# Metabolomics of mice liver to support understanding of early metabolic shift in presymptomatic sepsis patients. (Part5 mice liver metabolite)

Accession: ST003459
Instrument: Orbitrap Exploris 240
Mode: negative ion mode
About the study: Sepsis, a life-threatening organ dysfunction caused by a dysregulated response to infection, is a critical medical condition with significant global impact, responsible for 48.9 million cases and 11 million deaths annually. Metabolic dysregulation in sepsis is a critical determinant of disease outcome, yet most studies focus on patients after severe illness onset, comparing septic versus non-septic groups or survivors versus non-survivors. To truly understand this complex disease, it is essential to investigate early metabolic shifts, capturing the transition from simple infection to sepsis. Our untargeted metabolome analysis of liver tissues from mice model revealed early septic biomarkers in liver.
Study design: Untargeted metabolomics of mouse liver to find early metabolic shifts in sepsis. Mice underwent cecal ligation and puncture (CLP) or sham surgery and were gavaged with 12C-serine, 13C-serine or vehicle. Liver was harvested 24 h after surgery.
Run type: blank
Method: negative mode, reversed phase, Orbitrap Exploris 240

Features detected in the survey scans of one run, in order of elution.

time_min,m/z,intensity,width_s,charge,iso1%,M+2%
9.57,342.854,3.9e4,37,-,-,-
9.57,330.899,3.8e4,13,-,-,-
9.57,191.946,3.7e4,5,-,-,-
9.57,397.138,3.0e4,5,-,-,-
9.57,333.864,2.9e4,5,-,-,-
9.57,325.197,2.7e4,5,-,-,-
9.58,411.880,5.9e4,23,-,-,-
9.58,582.881,4.7e4,36,-,-,-
9.58,754.739,4.1e4,5,-,-,-
9.58,672.780,3.9e4,5,-,-,-
9.58,641.777,3.2e4,8,-,-,-
9.58,541.824,2.6e4,8,-,-,-
9.59,187.098,3.9e4,3,-,-,-
9.59,214.926,2.4e4,5,-,-,-
9.60,224.909,4.6e4,9,-,-,-
9.60,705.410,4.4e4,3,-,-,-
9.60,218.868,3.5e4,9,-,-,-
9.60,344.864,2.5e4,6,-,-,-
9.61,182.902,4.5e4,115,-,-,-
9.61,482.101,3.9e4,3,-,-,-
9.61,228.897,3.6e4,18,-,-,-
9.61,325.907,3.5e4,26,-,-,-
9.61,372.901,3.2e4,5,-,-,-
9.62,251.915,4.4e4,9,-,-,-
9.62,176.949,3.9e4,56,-,-,-
9.62,343.893,3.1e4,9,-,-,-
9.62,256.921,2.7e4,9,-,-,-
9.62,860.678,2.5e4,7,-,-,-
9.63,519.778,3.6e4,16,-,-,-
9.63,657.716,3.1e4,4,-,-,-
9.65,209.919,3.8e4,6,-,-,-
9.65,276.896,3.4e4,18,-,-,-
9.65,136.906,3.3e4,63,-,-,-
9.65,86.947,2.9e4,7,-,-,-
9.65,178.949,2.6e4,5,-,-,-
9.66,160.977,4.8e4,58,-,-,-
9.66,594.837,2.8e4,8,-,-,-
9.66,526.809,2.6e4,5,-,-,-
9.66,659.750,2.5e4,7,-,-,-
9.67,114.949,4.0e4,28,-,-,-
9.67,464.803,3.8e4,54,-,-,-
9.67,530.791,3.3e4,9,-,-,-
9.67,186.114,3.3e4,7,-,-,-
9.67,493.819,3.0e4,10,-,-,-
9.67,152.978,2.8e4,5,-,-,-
9.67,305.910,2.6e4,9,-,-,-
9.68,132.923,5.0e4,33,-,-,-
9.68,312.837,4.3e4,4,-,-,-
9.68,413.194,3.8e4,9,-,-,-
9.68,259.872,3.7e4,5,-,-,-
9.68,131.935,3.3e4,10,-,-,-
9.68,188.888,2.9e4,11,-,-,-
9.68,591.762,2.5e4,3,-,-,-
9.68,321.872,2.4e4,5,-,-,-
9.69,393.894,4.8e4,113,-,-,-
9.69,327.831,4.3e4,29,-,-,-
9.69,324.908,3.6e4,6,-,-,-
9.69,102.957,3.6e4,7,-,-,-
9.69,166.994,3.5e4,24,-,-,-
9.69,187.889,3.0e4,10,-,-,-
9.69,119.033,3.0e4,6,-,-,-
9.69,221.842,2.8e4,7,-,-,-
9.69,538.826,2.6e4,9,-,-,-
9.70,541.824,3.3e4,5,-,-,-
9.70,520.911,3.3e4,15,-,-,-
9.70,130.984,3.1e4,14,-,-,-
9.71,462.878,8.9e4,20,-,-,-
9.71,208.977,3.0e4,4,-,-,-
9.72,417.848,3.6e4,16,-,-,-
9.72,433.872,3.0e4,7,-,-,-
9.72,320.833,3.0e4,9,-,-,-
9.72,748.724,2.8e4,9,-,-,-
9.72,328.891,2.4e4,5,-,-,-
9.73,678.796,3.2e4,11,-,-,-
9.73,624.707,2.8e4,7,-,-,-
9.73,197.808,2.7e4,8,-,-,-
9.73,123.911,2.6e4,11,-,-,-
9.73,553.876,2.6e4,12,-,-,-
9.73,463.890,2.4e4,5,-,-,-
9.74,754.739,4.8e4,14,-,-,-
9.74,100.953,3.2e4,15,-,-,-
9.74,426.103,2.9e4,11,-,-,-
9.74,309.174,2.5e4,19,-,-,-
9.76,452.923,4.1e4,17,-,-,-
9.76,611.717,3.2e4,14,-,-,-
9.77,218.952,3.8e4,12,-,-,-
9.77,102.942,2.8e4,7,-,-,-
9.77,209.928,2.4e4,10,-,-,-
9.78,183.856,1.0e5,3,-,-,-
9.78,235.827,7.7e4,4,-,-,-
9.78,199.851,5.6e4,8,-,-,-
9.78,500.784,5.1e4,14,-,-,-
9.78,418.846,4.5e4,15,-,-,-
9.78,174.952,4.4e4,59,-,-,-
9.78,246.908,4.1e4,9,-,-,-
9.78,181.907,4.0e4,11,-,-,-
9.78,385.163,3.7e4,7,-,-,-
9.78,365.884,3.7e4,9,-,-,-
9.78,397.138,3.7e4,20,-,-,-
9.78,561.865,3.5e4,6,-,-,-
9.78,557.870,3.4e4,6,-,-,-
9.78,669.750,3.3e4,26,-,-,-
9.78,284.878,2.8e4,7,-,-,-
9.79,384.874,3.7e4,23,-,-,-
9.79,344.864,3.1e4,4,-,-,-
9.79,355.849,2.8e4,15,-,-,-
9.79,190.924,2.8e4,7,-,-,-
9.79,256.921,2.8e4,4,-,-,-
9.79,353.200,2.3e4,5,-,-,-
9.79,159.947,2.3e4,6,-,-,-
9.80,274.960,3.8e4,16,-,-,-
9.81,84.991,2.9e4,10,-,-,-
9.82,101.981,4.0e4,18,-,-,-
9.82,248.922,3.5e4,24,-,-,-
9.82,306.859,2.8e4,9,-,-,-
9.83,353.213,4.2e4,3,-,-,-
9.83,550.799,4.1e4,16,-,-,-
9.83,585.819,3.1e4,6,-,-,-
9.83,75.009,3.1e4,28,-,-,-
9.83,214.880,2.7e4,5,-,-,-
9.84,517.779,3.4e4,3,-,-,-
9.84,393.172,2.9e4,8,-,-,-
9.84,290.890,2.7e4,5,-,-,-
9.85,302.874,4.3e4,34,-,-,-
9.85,464.163,3.6e4,5,-,-,-
9.85,738.767,3.6e4,6,-,-,-
9.85,790.694,3.0e4,16,-,-,-
9.85,394.817,2.6e4,11,-,-,-
9.87,463.890,3.4e4,12,-,-,-
9.87,215.862,2.7e4,3,-,-,-
9.88,594.837,4.7e4,12,-,-,-
9.88,318.798,3.6e4,13,-,-,-
9.88,860.678,2.9e4,7,-,-,-
9.88,372.901,2.8e4,14,-,-,-
9.89,102.934,8.4e4,21,-,-,-
9.89,146.884,3.9e4,83,-,-,-
9.89,292.883,3.7e4,37,-,-,-
9.90,251.938,4.7e4,55,-,-,-
9.90,624.708,3.8e4,7,-,-,-
9.90,579.811,3.7e4,20,-,-,-
9.90,305.910,3.6e4,17,-,-,-
9.90,187.873,3.4e4,7,-,-,-
9.90,756.740,2.8e4,11,-,-,-
9.90,630.764,2.8e4,4,-,-,-
9.90,214.926,2.5e4,6,-,-,-
9.90,611.717,2.4e4,9,-,-,-
9.91,236.920,3.7e4,22,-,-,-
9.91,348.839,3.4e4,8,-,-,-
9.91,178.961,3.1e4,8,-,-,-
9.91,343.893,2.9e4,12,-,-,-
9.91,174.961,2.6e4,16,-,-,-
9.92,223.901,1.1e5,6,-,-,-
9.92,288.936,3.3e4,12,-,-,-
9.92,230.905,2.9e4,11,-,-,-
9.92,403.850,2.6e4,7,-,-,-
9.92,147.935,2.5e4,3,-,-,-
9.92,441.836,2.4e4,4,-,-,-
9.93,223.951,4.5e4,95,-,-,-
9.94,259.872,4.4e4,9,-,-,-
9.94,86.947,4.0e4,9,-,-,-
9.94,202.929,3.4e4,20,-,-,-
9.94,225.799,3.4e4,8,-,-,-
9.95,212.921,5.1e4,24,-,-,-
9.95,284.878,3.0e4,5,-,-,-
9.96,102.934,7.5e4,18,-,-,-
9.96,292.869,5.9e4,59,-,-,-
9.96,384.874,4.3e4,9,-,-,-
9.96,306.924,3.9e4,5,-,-,-
9.96,216.870,3.9e4,14,-,-,-
9.96,187.889,3.4e4,28,-,-,-
9.96,385.163,3.2e4,5,-,-,-
9.96,556.720,2.7e4,15,-,-,-
9.96,115.957,2.4e4,5,-,-,-
9.97,619.017,5.3e4,3,-,-,-
9.97,496.790,4.5e4,66,-,-,-
9.97,483.792,3.2e4,5,-,-,-
9.97,324.908,2.9e4,12,-,-,-
9.97,190.923,2.9e4,9,-,-,-
9.97,126.905,2.8e4,5,-,-,-
9.97,129.933,2.6e4,11,-,-,-
9.97,328.891,2.6e4,9,-,-,-
9.97,319.890,2.6e4,7,-,-,-
9.99,353.848,5.7e4,5,-,-,-
9.99,290.890,3.1e4,8,-,-,-
9.99,101.981,2.9e4,7,-,-,-
9.99,327.906,2.7e4,18,-,-,-
10.00,172.894,4.3e4,3,-,-,-
10.00,517.779,3.2e4,11,-,-,-
10.00,193.997,3.0e4,7,-,-,-
10.00,669.749,2.9e4,5,-,-,-
10.01,175.962,6.9e4,5,-,-,-
10.01,485.131,4.1e4,9,-,-,-
10.01,553.118,4.0e4,4,-,-,-
10.01,407.879,4.0e4,14,-,-,-
10.01,619.767,3.9e4,43,-,-,-
10.01,262.858,3.8e4,14,-,-,-
10.01,189.940,3.7e4,9,-,-,-
10.01,557.871,3.6e4,14,-,-,-
10.01,424.178,3.6e4,6,-,-,-
10.01,330.899,2.9e4,18,-,-,-
